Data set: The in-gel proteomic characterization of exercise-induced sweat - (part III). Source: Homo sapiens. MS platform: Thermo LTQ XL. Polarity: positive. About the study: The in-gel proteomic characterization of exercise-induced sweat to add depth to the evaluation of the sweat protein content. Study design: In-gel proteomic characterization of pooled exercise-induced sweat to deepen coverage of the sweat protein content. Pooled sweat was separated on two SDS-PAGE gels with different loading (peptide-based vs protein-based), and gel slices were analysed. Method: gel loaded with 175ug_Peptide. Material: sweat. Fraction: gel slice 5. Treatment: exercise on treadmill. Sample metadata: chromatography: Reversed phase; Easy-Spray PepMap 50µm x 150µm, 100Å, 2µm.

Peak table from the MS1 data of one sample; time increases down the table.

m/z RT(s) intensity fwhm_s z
443.012 2406 7.4e3 199 -
1353.725 2424 3.9e3 63 -
360.159 2442 1.1e4 28 -
559.236 2442 8.7e3 108 -
605.806 2442 8.4e3 37 -
667.296 2442 7.7e3 81 -
430.194 2442 7.7e3 90 -
399.151 2442 6.4e3 63 -
473.214 2469 1.1e4 72 -
1201.645 2478 7.4e3 44 -
1115.611 2486 1.2e4 53 -
1655.661 2513 1.3e4 56 2
1400.187 2513 1.1e4 47 -
1406.175 2513 1.0e4 37 -
1174.566 2513 7.7e3 128 -
1748.176 2522 1.2e4 38 2
951.030 2522 1.1e4 93 -
893.326 2522 1.0e4 57 -
394.135 2522 1.0e4 38 -
1273.129 2532 1.2e4 57 -
1965.850 2532 1.0e4 75 -
1284.800 2542 1.2e4 39 -
569.257 2542 8.1e3 84 -
1278.834 2542 7.8e3 47 -
729.377 2561 6.4e3 46 -
1191.593 2570 4.8e3 37 -
1169.602 2579 5.4e3 130 -
934.445 2579 4.0e3 83 -
970.497 2579 3.1e3 65 -
514.324 2588 6.0e3 65 -
1663.009 2598 6.4e3 46 -
1065.589 2607 7.1e3 74 -
1042.538 2607 3.5e3 74 -
1483.569 2626 1.2e4 47 1
1483.904 2626 1.0e4 28 -
1493.232 2626 4.8e3 102 -
1497.217 2635 7.6e3 47 -
1479.567 2635 6.2e3 65 -
1479.901 2635 4.6e3 65 -
1486.897 2644 6.2e3 65 -
1551.743 2644 4.6e3 93 -
682.890 2653 2.9e3 47 -
429.089 2672 4.1e3 75 -
1236.640 2691 3.0e3 46 -
441.992 2709 1.2e4 38 -
496.349 2709 7.8e3 37 -
1524.506 2739 1.2e4 57 -
775.371 2784 9.7e3 76 -
745.328 2784 7.3e3 104 -
1136.589 2794 1.1e4 47 -
1145.583 2794 1.1e4 179 -
1225.394 2803 1.1e4 113 -
589.229 2803 8.1e3 66 -
1108.176 2803 6.5e3 152 -
1275.680 2803 6.4e3 95 -
442.230 2813 1.3e4 94 -
496.766 2813 1.2e4 95 -
1189.650 2813 1.1e4 124 -
1439.248 2823 1.0e4 113 -
1107.835 2823 7.9e3 57 -
1291.300 2823 7.6e3 122 -
1182.943 2833 8.2e3 152 -
524.266 2833 8.0e3 123 -
925.151 2842 1.2e4 58 -
1219.950 2842 1.1e4 104 -
1168.596 2842 9.5e3 179 -
844.493 2842 8.2e3 75 -
1197.120 2842 8.1e3 75 -
1105.561 2842 8.0e3 151 -
383.266 2851 1.2e4 123 -
1063.566 2851 1.1e4 47 -
1066.590 2851 9.7e3 103 -
1137.909 2851 8.1e3 75 -
1146.595 2851 5.9e3 65 -
1135.587 2861 1.0e4 85 -
1325.694 2861 7.9e3 56 -
1290.965 2861 7.1e3 85 -
1111.902 2861 6.5e3 75 -
1121.780 2870 9.6e3 66 -
838.001 2870 9.5e3 56 -
1264.406 2870 8.7e3 65 -
1110.980 2870 8.5e3 75 -
959.501 2870 8.0e3 66 -
1167.616 2870 7.6e3 85 -
1112.091 2870 7.0e3 47 -
1205.875 2870 5.9e3 46 -
1394.478 2870 5.2e3 94 -
924.484 2879 1.2e4 57 -
1208.383 2879 1.0e4 47 -
1108.979 2879 9.3e3 85 -
1084.610 2879 9.1e3 56 -
1092.572 2879 8.2e3 112 -
1225.648 2879 7.4e3 66 -
393.298 2879 6.9e3 131 -
1103.579 2879 6.6e3 37 -
589.798 2888 7.0e3 112 -
1275.177 2888 6.4e3 75 -
1106.777 2898 6.7e3 75 -
1070.817 2898 4.3e3 48 -
705.285 2908 6.9e3 103 -
1297.979 2908 4.8e3 75 -
1173.635 2917 8.1e3 94 -
1391.978 2917 6.6e3 57 -
1330.446 2917 6.4e3 84 -
414.199 2917 5.4e3 75 -
1114.079 2917 5.1e3 66 -
939.162 2927 6.2e3 46 -
1264.657 2945 7.2e3 65 -
1041.534 2945 7.1e3 114 -
1114.386 2945 5.8e3 75 -
415.037 2945 5.5e3 411 -
512.198 2945 5.1e3 46 -
1677.413 2954 4.9e3 75 -
1117.979 2954 4.6e3 84 -
685.230 2964 3.9e3 117 -
1269.412 2992 6.1e3 155 -
367.143 3011 5.2e3 109 -
1116.385 3019 6.8e3 91 -
429.089 3028 4.4e3 236 -
385.246 3037 3.5e3 70 -
370.883 3037 2.5e3 103 -
771.384 3045 3.4e3 61 -
1116.585 3072 4.9e3 27 -
1116.785 3072 4.1e3 12 -
970.497 3072 2.7e3 73 -
1109.182 3074 4.3e3 45 -
664.122 3080 2.6e3 91 -
1109.578 3090 4.0e3 48 -
1143.596 3090 3.8e3 46 -
1423.121 3099 4.5e3 76 -
1427.863 3099 4.1e3 77 1
1421.868 3104 7.0e3 28 2
1452.824 3104 5.9e3 28 -
413.267 3104 3.4e3 151 -
361.026 3104 3.0e3 116 -
528.193 3104 2.2e3 42 -
663.007 3110 7.7e3 80 -
939.830 3110 5.0e3 180 -
1446.834 3110 2.8e3 54 -
1677.751 3118 4.3e3 37 -
1772.798 3118 2.8e3 42 -
385.245 3118 2.5e3 80 -
870.453 3127 4.1e3 195 -
1113.983 3127 3.9e3 52 -
940.165 3127 3.4e3 98 -
356.070 3141 5.0e3 118 -
554.305 3141 3.5e3 146 -
800.380 3141 2.6e3 52 -
351.177 3151 3.5e3 91 -
1237.636 3151 3.4e3 105 -
359.157 3153 2.5e3 126 -
771.383 3153 2.2e3 62 -
970.496 3162 3.2e3 26 -
1202.696 3162 3.2e3 67 -
357.067 3172 2.8e3 124 -
427.246 3196 1.2e4 24 -
351.232 3196 6.7e3 19 -
1365.698 3196 3.4e3 97 -
880.443 3196 2.8e3 22 -
1501.011 3201 7.1e3 16 -
1116.381 3201 4.9e3 124 -
1501.177 3207 7.4e3 18 -
1501.677 3207 6.0e3 19 -
1177.587 3212 3.8e3 93 -
1501.344 3215 6.7e3 21 -
441.210 3215 6.4e3 14 -
1113.583 3219 5.3e3 25 -
409.220 3219 3.3e3 35 -
880.444 3221 2.3e3 17 -
870.452 3223 3.0e3 14 -
1121.571 3223 2.5e3 14 -
1113.785 3224 4.0e3 54 -
1009.045 3224 2.8e3 12 -
479.157 3224 2.3e3 12 -
360.029 3226 4.2e3 197 -
1107.577 3229 3.8e3 16 -
360.233 3231 7.3e3 24 -
1695.966 3231 6.1e3 26 -
434.270 3231 3.8e3 11 -
357.250 3231 3.6e3 24 -
379.171 3231 3.0e3 69 -
779.953 3233 4.4e3 47 -
1695.362 3234 1.0e4 8 -
1236.636 3234 5.8e3 145 1
1666.152 3235 8.6e3 18 -
1666.353 3235 8.6e3 14 -
1665.950 3235 8.3e3 37 -
1694.963 3235 6.7e3 24 -
1521.833 3235 4.1e3 18 -
361.026 3235 3.1e3 54 -
1593.128 3244 9.7e3 18 -
418.996 3244 8.5e3 202 -
1593.328 3244 7.4e3 18 -
771.383 3244 3.0e3 41 -
367.993 3244 2.9e3 125 -
898.447 3260 4.7e3 235 -
939.833 3266 5.2e3 26 -
400.985 3266 4.4e3 133 -
1042.537 3268 3.8e3 63 -
1116.182 3270 7.1e3 75 -
758.417 3270 4.1e3 63 -
1527.010 3270 3.2e3 22 -
682.901 3270 2.6e3 29 -
1202.695 3271 2.4e3 20 -
554.305 3274 3.6e3 52 -
940.165 3281 3.6e3 24 -
370.883 3281 3.2e3 153 -
1314.775 3281 2.4e3 22 -
1112.582 3284 7.8e3 32 1
469.111 3284 3.2e3 32 -
1116.383 3288 7.7e3 35 -
1365.697 3291 3.6e3 18 -
512.198 3291 2.7e3 44 -
1119.382 3293 5.0e3 16 -
870.452 3293 2.8e3 35 -
357.148 3296 3.3e3 37 -
353.231 3296 3.2e3 20 -
367.143 3296 2.8e3 25 -
1038.547 3301 4.5e3 18 -
394.302 3301 2.9e3 45 -
998.492 3311 5.9e3 85 -
1534.104 3313 4.5e3 17 -
1135.586 3313 3.1e3 28 -
359.157 3313 1.7e3 25 -
385.257 3321 3.2e3 25 -
1533.901 3323 1.0e4 13 -
1237.638 3323 4.9e3 36 -
1365.697 3323 4.6e3 43 -
1115.783 3328 6.0e3 27 -
758.417 3331 3.4e3 41 -
939.163 3335 5.4e3 70 -
353.231 3335 5.2e3 43 -
1169.601 3335 5.2e3 281 -
1116.584 3335 4.8e3 55 -
939.831 3338 5.6e3 69 -
1115.983 3342 6.1e3 73 -
1364.695 3342 4.8e3 101 -
609.388 3345 8.3e3 15 -
376.221 3345 3.4e3 15 -
1586.192 3345 3.0e3 20 -
369.226 3347 2.8e3 8 -
1112.983 3348 8.9e3 18 -
356.070 3351 4.2e3 48 -
1723.969 3353 1.0e4 13 1
1724.171 3354 1.2e4 17 -
939.497 3354 9.9e3 24 -
1723.767 3354 7.8e3 13 -
357.250 3354 4.1e3 17 -
357.148 3356 4.5e3 91 -
1724.573 3360 1.0e4 21 -
1116.182 3360 1.0e4 20 -
1656.271 3360 8.5e3 19 2
1724.771 3362 8.9e3 30 -
1656.521 3362 7.3e3 13 -
870.452 3362 3.7e3 31 -
1724.372 3366 9.5e3 24 -
1657.024 3366 6.0e3 30 -
1119.382 3366 3.6e3 19 -
664.342 3366 3.2e3 78 -
597.347 3368 5.6e3 78 -
413.267 3370 5.4e3 119 -
394.301 3370 3.3e3 25 -
493.173 3372 5.2e3 11 -
471.191 3372 4.9e3 7 -
369.226 3372 2.7e3 17 -
359.157 3374 2.1e3 16 -
361.026 3376 2.8e3 16 -
1115.982 3378 5.5e3 34 -
1591.889 3378 3.8e3 11 -
367.993 3379 4.1e3 27 -
367.144 3381 2.2e3 9 -
1113.384 3382 5.1e3 57 -
664.343 3384 3.9e3 29 -
409.221 3384 3.0e3 13 -
1113.183 3385 1.2e4 21 -
369.243 3385 1.2e4 40 -
422.291 3385 9.2e3 21 -
1116.383 3385 9.2e3 8 -
940.165 3385 4.0e3 51 -
351.233 3388 6.1e3 16 -
1045.566 3390 4.0e3 43 -
443.188 3402 5.8e3 33 -
504.263 3402 3.2e3 30 -
940.500 3402 3.0e3 19 -
433.234 3409 1.1e4 28 -
569.214 3409 7.4e3 31 -
514.239 3409 6.5e3 31 -
511.211 3409 6.1e3 30 -
400.985 3409 5.1e3 77 -
493.200 3409 4.1e3 33 -
1112.581 3409 4.1e3 40 -
486.254 3409 3.8e3 30 -
1042.539 3409 3.1e3 34 -
493.172 3418 7.2e3 35 -
451.244 3426 1.2e4 41 -
356.070 3426 3.4e3 95 -
376.900 3435 6.7e3 83 -
404.241 3439 1.2e4 18 -
367.993 3439 2.0e3 16 -
1116.181 3444 5.7e3 60 -
360.029 3444 2.8e3 39 -
405.244 3448 2.1e3 20 -
799.379 3466 9.9e3 43 -
1041.534 3466 8.5e3 49 1
998.492 3466 5.5e3 79 -
898.447 3466 4.9e3 45 -
869.449 3475 9.9e3 42 1
1140.603 3475 7.9e3 49 -
1070.533 3475 7.4e3 45 -
1236.635 3475 7.1e3 64 -
1352.723 3475 4.3e3 46 -
554.305 3475 3.9e3 54 -
381.225 3480 1.2e4 56 -
939.498 3480 1.1e4 42 3
383.259 3480 9.4e3 56 -
385.257 3480 6.4e3 42 -
597.347 3480 6.2e3 40 -
441.210 3480 5.9e3 31 -
427.230 3480 5.2e3 48 -
1112.584 3480 5.0e3 45 1
369.189 3480 4.8e3 30 -
355.234 3480 4.3e3 54 -
893.460 3480 3.9e3 40 -
407.205 3480 3.4e3 59 -
1521.601 3480 3.3e3 66 -
601.367 3488 9.9e3 25 -
383.204 3488 8.9e3 39 -
364.270 3488 7.8e3 34 -
450.270 3488 6.6e3 30 -
367.210 3488 6.5e3 48 -
351.178 3488 6.4e3 21 -
381.244 3488 6.1e3 48 -
413.234 3488 5.4e3 38 -
441.247 3488 3.7e3 34 -
415.233 3505 8.2e3 43 -
376.285 3514 5.3e3 43 -
850.618 3522 4.9e3 27 1
352.340 3522 1.9e3 35 -
735.487 3540 5.7e3 28 -
357.283 3540 8.6e2 106 -
707.455 3549 7.2e3 28 -
889.550 3549 4.0e3 38 -
538.343 3559 8.3e3 38 -
765.497 3559 4.7e3 30 -
801.497 3569 6.9e3 59 1
860.542 3569 5.7e3 39 -
947.592 3569 4.5e3 39 -
823.539 3569 4.1e3 29 -
395.277 3569 3.1e3 39 -
355.285 3569 2.6e3 48 -
845.523 3569 2.2e3 68 1
785.466 3569 2.1e3 39 -
449.287 3569 2.0e3 29 -
405.261 3569 1.5e3 49 -
639.408 3578 1.1e4 30 -
727.460 3578 1.1e4 30 1
419.316 3578 7.3e3 97 1
771.486 3578 6.9e3 30 1
881.581 3578 5.0e3 30 -
648.647 3578 1.5e3 49 -
755.455 3588 2.8e3 30 -
550.628 3588 1.4e3 87 1
649.449 3598 3.1e3 30 1
839.571 3598 1.0e3 77 -
407.301 3598 5.3e2 49 -
361.314 3598 5.2e2 53 -
352.340 3608 5.8e3 59 1
639.629 3608 4.2e3 59 1
577.519 3608 6.7e2 49 -
383.332 3618 4.0e3 53 1
357.148 3618 2.2e3 33 -
768.540 3618 2.1e3 39 -
440.268 3618 1.8e3 33 -
551.503 3618 7.2e2 49 -
803.229 3618 6.4e2 63 -
461.330 3618 4.6e2 59 -
371.102 3628 5.6e3 29 -
371.164 3628 3.4e3 33 -
445.121 3628 3.2e3 29 -
607.176 3628 2.1e3 33 1
388.340 3628 1.8e3 43 -
357.068 3628 1.7e3 43 -
531.144 3628 1.7e3 33 -
367.337 3628 1.6e3 43 -
467.206 3628 1.5e3 29 -
369.353 3628 1.1e3 39 -
503.108 3628 1.1e3 34 -
771.474 3628 9.8e2 44 -
369.123 3628 9.3e2 39 -
385.347 3628 9.1e2 33 -
369.280 3628 6.7e2 33 -
842.511 3637 2.7e3 24 1
413.078 3641 4.2e2 34 -
1168.599 3651 1.0e4 63 1
395.260 3651 6.1e3 53 1
1037.546 3651 5.9e3 44 1
397.275 3651 5.3e3 53 -
1041.536 3651 4.6e3 71 -
1140.605 3651 4.6e3 53 -
383.296 3651 4.1e3 63 1
